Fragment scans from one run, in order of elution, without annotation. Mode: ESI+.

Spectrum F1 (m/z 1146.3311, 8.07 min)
223.0621:7
267.0013:10
281.0516:27
297.0782:5
339.2928:7
341.0171:13
355.0707:118
371.1006:107
415.0334:7
429.0877:100
445.1210:62
503.1046:44
519.1334:13
577.1331:10
764.5862:7
837.6664:12
873.2130:6
1061.5343:7
1085.9816:9
1095.2733:8
1108.5432:5
1111.2579:11
1111.2968:77
1128.2833:7
1137.0424:7
1142.7122:5
1146.3303:1000

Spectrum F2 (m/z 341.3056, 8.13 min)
67.0571:33
99.1316:80
259.0650:129
285.2837:34
341.3058:1000

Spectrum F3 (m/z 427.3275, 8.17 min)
104.1031:23
118.9217:34
162.9463:210
222.0225:80
232.9866:12
264.2672:225
406.3391:93
412.3185:78
418.3221:227
418.3383:31
427.3287:1000

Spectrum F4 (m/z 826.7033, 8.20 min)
184.0727:300
614.6235:84
632.6191:52
632.6418:78
654.6093:86
685.6151:41
778.6049:208
778.6404:95
815.6990:1000

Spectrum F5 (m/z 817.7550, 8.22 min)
184.0736:1000
185.0761:314
186.0773:112
799.6959:67
815.1189:58

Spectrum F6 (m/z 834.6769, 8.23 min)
184.0730:34
518.8620:12
614.6240:47
632.6341:47
693.6175:8
794.5754:16
805.1396:54
832.0232:9
832.0667:6
834.6765:1000

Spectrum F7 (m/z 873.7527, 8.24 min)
184.0731:187
815.7039:1000
873.7620:305

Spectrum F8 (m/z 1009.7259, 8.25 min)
184.0733:127
815.7018:1000
1009.7360:252

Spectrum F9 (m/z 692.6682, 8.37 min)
59.0661:143
60.0522:10
262.2513:31
498.4183:20
594.5026:33
628.5930:22
628.6249:45
674.6434:19
675.4654:46
692.6593:1000

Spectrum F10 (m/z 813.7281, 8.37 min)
184.0728:51
264.2688:155
265.2720:103
615.6277:116
632.6352:64
633.6382:417
651.6484:53
795.6906:1000

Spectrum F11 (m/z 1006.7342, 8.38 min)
116.9678:9
195.0354:184
264.2705:10
282.2798:8
627.5255:8
632.6298:37
650.6529:17
794.6876:142
812.6487:12
812.7043:48
1006.7220:1000

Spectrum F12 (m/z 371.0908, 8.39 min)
116.9685:503
134.9796:40
184.8540:44
195.0354:1000
268.9484:138
310.9983:135
329.0085:257
353.0429:55

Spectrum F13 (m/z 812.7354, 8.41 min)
184.0733:43
264.2682:227
614.6240:129
632.6342:441
650.6457:63
671.6295:40
794.6879:1000

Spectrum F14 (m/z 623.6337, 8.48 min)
236.2396:46
264.2685:249
265.2717:174
587.5939:78
605.6062:1000
623.6429:45

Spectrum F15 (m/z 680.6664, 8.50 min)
59.0623:41
263.2361:72
369.3516:51
381.3049:84
383.3159:591
407.3146:922
409.3318:64
551.3377:104
573.6785:59
575.5059:1000
663.4583:151
670.6147:60
680.6588:331

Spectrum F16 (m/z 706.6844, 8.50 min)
59.0631:190
319.2282:17
338.2471:34
369.3591:9
370.3506:81
407.3157:19
409.3324:47
435.3488:49
601.5121:34
629.5336:82
630.6159:12
642.6173:12
706.6789:1000

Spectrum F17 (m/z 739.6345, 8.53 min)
59.0632:108
205.1962:10
273.2653:11
287.2722:32
359.2188:52
369.3516:165
370.3563:129
704.5604:9
739.6304:1000

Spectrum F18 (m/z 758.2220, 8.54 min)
147.0648:20
207.0329:18
221.0835:41
266.9997:9
281.0515:176
295.1040:7
299.0637:10
326.9664:18
341.0183:82
355.0695:62
415.0359:58
429.0874:102
475.0055:7
503.1062:151
755.8126:9
758.2225:1000

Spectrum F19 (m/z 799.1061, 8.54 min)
217.0177:528
411.0464:1000
587.0557:176
605.0742:370
781.0784:111
799.0992:163

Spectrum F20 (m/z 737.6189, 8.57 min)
59.0636:42
59.0701:35
179.0078:100
369.3657:42
370.3600:32
384.3758:54
431.2698:23
431.2783:76
431.2888:95
432.2851:110
579.5279:154
579.5605:39
702.5713:285
702.6010:31
720.5734:15
720.5953:44
737.6086:1000

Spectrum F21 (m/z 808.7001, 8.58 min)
184.0730:57
252.2684:8
264.2684:114
278.2845:8
282.2787:8
382.4010:6
444.3408:5
603.5340:7
616.6362:6
625.5148:5
628.6399:57
630.6611:18
646.6533:16
721.4861:10
749.5082:25
773.6155:7
806.0945:6
806.1354:7
806.1976:7
808.7022:1000

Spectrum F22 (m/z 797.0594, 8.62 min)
427.0117:107
603.0300:1000
797.0605:585

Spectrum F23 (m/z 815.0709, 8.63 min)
324.9077:42
427.0113:520
445.0228:64
603.0286:1000
621.0413:951
797.0607:681
815.0707:481

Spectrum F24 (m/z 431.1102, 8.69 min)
116.9685:189
195.0361:642
237.0830:1000
431.1152:58

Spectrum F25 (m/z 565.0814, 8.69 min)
195.0357:246
310.9974:55
329.0063:142
371.0550:1000
565.0812:67

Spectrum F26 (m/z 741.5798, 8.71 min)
359.2210:124
359.2451:12
659.5917:11
659.6233:11
727.5640:182
741.5800:1000

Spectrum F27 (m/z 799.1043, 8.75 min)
217.0177:569
411.0465:1000
587.0579:208
605.0753:390
781.0856:96
799.0988:120

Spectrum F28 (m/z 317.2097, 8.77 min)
59.0659:62
60.0828:21
121.0978:149
128.0625:123
174.9725:72
183.1118:37
256.9626:261
299.2003:188
317.2119:1000

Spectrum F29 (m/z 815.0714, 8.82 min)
427.0129:534
445.0212:47
603.0309:1000
621.0383:994
797.0571:698
815.0691:538

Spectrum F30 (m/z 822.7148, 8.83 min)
184.0747:14
264.2681:74
282.2801:7
427.0134:7
521.4678:10
523.4703:69
525.4785:9
548.4713:6
549.4880:107
551.5075:10
577.5142:86
630.6550:16
642.6576:51
644.6549:11
660.6782:7
763.5602:5
787.6732:19
805.6848:9
820.1055:14
820.1519:11
822.7244:1000

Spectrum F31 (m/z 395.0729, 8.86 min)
98.9410:54
140.9868:181
201.0438:1000
395.0717:765

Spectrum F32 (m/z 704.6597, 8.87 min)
184.0688:32
369.3568:22
370.3557:23
644.5016:30
672.6282:363
677.3459:23
704.6525:1000

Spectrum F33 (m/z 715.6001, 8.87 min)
192.9607:9
301.2846:12
369.3525:26
397.3864:197
445.2037:14
704.6601:89
715.5988:1000

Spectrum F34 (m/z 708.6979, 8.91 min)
59.0639:163
264.2691:8
409.3317:97
411.3472:31
435.3488:40
491.4018:12
575.5073:42
603.5334:63
632.6359:44
650.6389:8
691.5932:11
706.4065:7
708.6984:1000

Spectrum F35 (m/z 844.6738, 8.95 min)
116.9684:67
184.0724:64
195.0356:1000
547.4687:105
599.4973:62
632.6271:56
844.6763:783

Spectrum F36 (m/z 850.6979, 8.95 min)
184.0715:38
549.4832:27
550.4970:27
551.5056:243
576.5109:41
577.5165:582
579.5269:37
605.5364:72
656.6507:333
799.6432:32
815.6591:87
850.6927:1000

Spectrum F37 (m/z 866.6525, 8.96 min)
217.0181:78
672.6260:1000

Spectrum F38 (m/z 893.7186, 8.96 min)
179.1424:18
277.2181:26
599.5043:144
613.4840:228
637.4825:11
858.7107:12
890.8863:10
893.7234:1000

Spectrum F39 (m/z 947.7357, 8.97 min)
59.0642:42
503.3698:768
753.5789:82
947.7298:1000

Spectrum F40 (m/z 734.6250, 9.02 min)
184.0728:115
263.2370:11
356.9771:9
383.3701:21
397.3832:13
398.3886:16
407.3154:18
409.3271:9
435.3471:160
437.3618:197
439.3776:29
461.3596:16
463.3762:14
489.3935:37
491.4090:17
517.4254:26
519.4418:33
545.4567:23
547.4696:42
573.4868:23
601.5154:134
609.2630:26
616.1739:13
629.5493:30
716.5810:9
717.6001:39
732.2769:9
734.6280:1000

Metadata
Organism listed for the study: Homo sapiens/Rattus norvegicus
This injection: method: QTOF positive mode
Title: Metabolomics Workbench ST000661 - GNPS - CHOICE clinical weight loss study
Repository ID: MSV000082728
